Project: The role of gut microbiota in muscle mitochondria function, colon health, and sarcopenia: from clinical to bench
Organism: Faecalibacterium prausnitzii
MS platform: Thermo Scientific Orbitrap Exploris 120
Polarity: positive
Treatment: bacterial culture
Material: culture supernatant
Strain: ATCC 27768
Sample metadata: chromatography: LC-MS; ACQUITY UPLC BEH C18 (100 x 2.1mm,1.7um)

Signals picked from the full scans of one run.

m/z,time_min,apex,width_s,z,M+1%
245.1,0.90,5.7e7,5,1,10
181.1,0.90,1.3e7,5,-,-
235.1,0.91,6.5e7,2,-,-
228.1,0.91,1.0e7,4,-,-
185.1,0.93,2.3e7,4,1,7
88.1,0.94,8.2e6,3,-,-
193.2,0.95,1.1e7,5,1,13
91.1,0.95,8.9e6,3,-,-
211.1,0.95,5.7e6,6,-,-
111.0,0.98,1.2e8,3,-,-
83.0,0.98,3.1e7,3,-,-
175.1,0.98,3.8e6,3,-,-
469.2,0.99,6.2e6,5,-,-
235.1,1.00,3.9e9,5,1,12
257.1,1.00,1.6e7,7,-,-
234.9,1.00,7.0e6,5,-,-
110.1,1.00,4.3e6,5,-,-
251.1,1.02,4.7e8,7,1,12
179.2,1.04,6.3e6,8,-,-
285.1,1.06,5.5e7,7,1,18
247.1,1.06,3.6e6,5,-,-
167.1,1.09,4.3e6,4,1,12
218.1,1.11,4.0e6,11,1,8
212.1,1.12,8.9e7,5,1,10
195.1,1.12,1.5e7,5,1,10
315.1,1.16,6.5e6,6,1,13
150.1,1.17,3.6e6,7,1,7
245.1,1.18,1.8e7,7,1,10
184.1,1.18,1.1e7,5,-,-
215.1,1.18,6.7e6,6,-,-
226.1,1.21,7.7e6,6,1,12
237.1,1.23,9.0e7,4,1,11
269.1,1.27,3.1e7,7,1,12
166.1,1.27,4.6e6,5,-,-
191.2,1.28,4.4e6,6,1,12
233.1,1.29,4.4e6,6,1,14
278.1,1.31,1.8e7,5,1,14
261.1,1.32,3.8e6,5,1,13
257.1,1.35,1.1e7,5,1,11
713.1,1.35,6.0e6,28,-,-
715.1,1.35,5.2e6,28,1,6
711.1,1.35,4.9e6,27,-,-
122.1,1.36,1.9e7,4,1,8
105.1,1.36,1.8e7,4,1,9
219.1,1.36,7.2e6,5,1,8
186.1,1.36,4.0e6,5,1,7
169.1,1.37,4.6e6,5,-,-
293.2,1.38,4.2e6,7,1,12
227.1,1.39,3.2e7,2,-,-
114.1,1.42,5.9e8,6,1,4
227.1,1.42,9.6e7,3,1,9
250.1,1.42,1.9e7,5,-,-
243.1,1.42,9.1e6,3,1,16
136.0,1.42,4.5e6,5,-,-
137.0,1.48,7.6e7,7,1,5
183.1,1.49,1.6e7,5,1,9
200.1,1.49,9.5e6,5,1,9
154.1,1.57,5.3e6,7,-,-
229.1,1.58,6.3e6,5,1,11
201.1,1.61,4.8e6,5,-,-
189.1,1.61,4.0e6,5,1,7
235.1,1.65,6.8e7,2,-,-
279.2,1.73,3.7e6,3,-,-
235.1,1.74,6.4e8,7,1,12
166.1,1.74,1.1e7,6,1,7
305.1,1.74,4.5e6,3,1,19
330.2,1.74,3.7e6,3,1,30
275.1,1.76,1.2e7,5,-,-
297.2,1.76,6.4e6,4,1,10
257.1,1.76,5.2e6,5,1,11
330.2,1.77,7.5e6,3,1,15
292.1,1.78,4.0e7,4,1,14
209.1,1.78,2.7e7,5,1,9
344.3,1.78,7.0e6,5,1,19
314.1,1.78,4.3e6,4,1,15
74.1,1.79,5.5e6,17,-,-
511.3,1.79,4.5e6,4,1,25
197.1,1.81,9.9e6,5,1,11
424.2,1.83,4.6e6,3,1,24
265.2,1.84,6.0e7,3,1,15
263.1,1.85,1.6e8,3,1,12
301.1,1.85,7.2e7,5,1,16
245.2,1.85,5.9e7,3,1,13
112.1,1.85,6.8e6,4,-,-
115.1,1.86,2.1e8,4,1,5
70.1,1.86,1.1e7,5,1,6
318.2,1.88,2.4e7,5,1,18
251.1,1.88,1.5e7,5,1,11
268.1,1.88,5.9e6,3,1,11
671.4,1.88,4.7e6,8,-,-
390.2,1.89,9.5e6,4,1,20
504.3,1.89,8.9e6,3,1,25
102.1,1.90,9.2e6,37,-,-
336.1,1.90,6.3e6,4,1,18
200.1,1.91,5.1e6,5,-,-
281.1,1.91,4.6e6,3,1,8
314.2,1.92,1.6e7,5,1,17
209.1,1.94,2.0e7,2,-,-
329.1,1.95,2.6e7,3,1,21
84.1,1.95,5.5e6,41,1,6
88.1,1.95,4.4e6,3,-,-
231.2,1.96,1.3e8,2,-,-
356.2,1.96,1.2e7,3,1,16
316.2,1.96,5.9e6,5,1,17
209.1,1.98,1.9e8,5,1,10
231.2,1.99,3.7e8,4,1,12
86.1,1.99,4.2e6,4,-,-
89.0,2.01,4.7e6,4,-,-
304.2,2.02,2.7e7,3,1,18
376.2,2.02,1.6e7,17,1,24
308.2,2.03,8.8e6,4,1,13
336.2,2.03,7.6e6,3,1,18
657.4,2.03,4.0e6,3,1,38
249.1,2.05,7.4e7,2,1,11
427.3,2.05,1.1e7,5,1,22
540.4,2.05,4.7e6,5,1,33
449.2,2.05,4.0e6,5,1,23
408.2,2.05,3.6e6,3,-,-
356.2,2.07,1.3e7,4,1,17
213.1,2.07,4.2e6,3,-,-
631.1,2.10,7.1e6,4,1,25
374.2,2.11,5.0e6,3,1,16
366.2,2.11,4.7e6,5,1,18
129.1,2.12,2.8e7,4,1,7
330.2,2.12,4.4e6,4,1,17
239.1,2.13,6.5e6,3,-,-
295.2,2.15,3.5e7,4,1,17
419.2,2.15,2.0e7,3,1,19
302.2,2.15,1.5e7,5,1,15
237.1,2.15,9.2e6,3,1,13
308.2,2.16,3.0e7,3,1,15
346.2,2.16,9.0e6,7,1,18
658.3,2.16,4.8e6,3,1,47
636.3,2.17,2.1e7,4,1,36
427.3,2.18,1.5e7,4,1,24
267.1,2.19,1.7e7,3,1,14
505.3,2.19,1.3e7,5,1,31
217.2,2.20,7.9e7,3,1,12
558.3,2.20,5.8e7,4,1,35
277.1,2.20,6.3e6,3,-,-
580.3,2.20,5.8e6,3,1,30
320.2,2.21,6.9e6,3,1,13
342.2,2.22,2.2e7,13,1,17
479.3,2.22,8.6e6,3,1,25
195.1,2.22,7.7e6,3,1,8
121.1,2.23,7.5e7,5,1,8
138.1,2.23,3.6e7,5,1,9
124.0,2.23,6.4e6,3,1,7
411.3,2.24,5.5e7,4,1,22
548.3,2.24,2.7e7,3,1,31
552.4,2.24,1.8e7,13,1,31
409.2,2.24,1.4e7,3,1,22
239.1,2.24,8.6e6,3,1,11
404.1,2.24,5.3e6,3,1,15
564.3,2.24,5.3e6,3,1,37
213.1,2.24,4.5e6,5,1,9
215.1,2.27,2.1e7,3,1,10
288.2,2.28,1.7e7,4,1,14
491.3,2.28,1.6e7,5,1,25
332.2,2.29,2.2e7,4,1,18
473.3,2.29,1.9e7,4,1,29
485.3,2.29,8.8e6,2,1,23
152.1,2.30,4.1e7,3,1,5
281.1,2.30,1.6e7,3,1,12
243.1,2.30,1.3e7,3,1,13
308.2,2.30,7.8e6,3,1,15
747.4,2.30,6.9e6,3,1,45
627.2,2.30,4.2e6,3,1,23
498.3,2.30,3.9e6,3,1,22
267.1,2.31,1.3e7,3,1,13
316.1,2.31,1.2e7,3,1,14
889.5,2.36,5.7e7,6,1,53
911.5,2.36,2.1e7,5,1,54
433.2,2.36,8.5e6,4,1,24
360.2,2.36,7.3e6,15,1,17
203.1,2.37,1.1e8,3,1,10
237.1,2.37,2.5e7,3,1,13
530.3,2.37,7.4e6,3,1,28
86.1,2.38,7.4e6,4,1,5
560.3,2.38,5.1e6,3,1,25
233.1,2.39,6.9e7,4,1,10
223.1,2.39,1.8e7,3,1,12
636.3,2.39,1.4e7,5,1,40
261.1,2.39,6.1e6,3,-,-
253.1,2.40,7.6e6,3,1,12
314.2,2.40,6.5e6,3,1,17
263.1,2.41,6.9e7,4,1,15
288.2,2.41,2.7e7,4,1,12
318.2,2.41,7.8e6,6,1,16
393.2,2.42,6.1e6,7,1,20
212.1,2.44,1.9e7,2,1,20
602.3,2.44,4.8e6,3,1,33
221.1,2.46,3.8e6,4,1,9
457.2,2.47,9.3e6,3,1,19
127.1,2.47,7.0e6,13,1,6
293.2,2.48,2.8e7,3,1,14
461.2,2.48,1.4e7,5,1,25
314.2,2.48,4.7e6,4,-,-
229.2,2.50,3.2e7,5,1,12
216.1,2.50,5.6e6,5,-,-
